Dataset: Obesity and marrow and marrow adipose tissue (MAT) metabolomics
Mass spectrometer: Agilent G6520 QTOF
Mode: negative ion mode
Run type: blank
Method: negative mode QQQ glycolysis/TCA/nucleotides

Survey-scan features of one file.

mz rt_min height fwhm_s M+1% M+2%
281.2 0.23 1.3e3 11 - -
175.0 0.33 3.0e3 8 - -
281.2 0.38 3.1e3 6 23 -
283.3 0.40 2.0e4 5 19 -
255.2 0.40 1.9e4 6 20 -
325.2 0.40 6.7e3 5 20 -
311.2 0.40 4.6e3 5 18 -
339.2 0.40 2.5e3 5 21 -
585.3 0.40 2.4e3 5 27 -
293.2 0.40 1.9e3 5 19 -
956.0 0.40 1.9e3 5 - -
806.0 0.40 1.8e3 6 - -
581.0 0.40 1.5e3 6 - -
269.2 0.40 1.5e3 6 - -
241.2 0.40 1.5e3 4 - -
980.0 0.40 1.4e3 6 - -
279.2 0.40 1.4e3 4 - -
631.0 0.40 1.4e3 4 - -
621.3 0.40 1.2e3 8 - -
695.0 0.40 1.2e3 5 - -
227.2 0.40 1.1e3 7 - -
958.0 0.40 8.1e2 4 - -
337.2 0.40 6.6e2 6 - -
339.0 0.40 6.5e2 17 - -
623.3 0.40 6.1e2 6 - -
421.2 0.41 7.8e3 5 25 -
253.2 0.41 1.4e3 6 - -
531.0 0.41 1.2e3 4 - -
321.2 0.41 1.2e3 3 - -
481.0 0.41 1.0e3 4 - -
265.1 0.41 6.4e2 11 - -
311.3 0.41 6.1e2 5 - -
173.0 0.45 2.4e3 8 - -
175.0 0.48 3.3e3 5 - -
175.0 0.55 3.0e3 4 - -
281.2 0.56 1.4e3 10 - -
253.2 0.60 5.9e2 22 - -
173.0 0.61 2.5e3 10 - -
175.0 0.65 3.2e3 6 - -
585.3 0.65 1.3e3 8 28 -
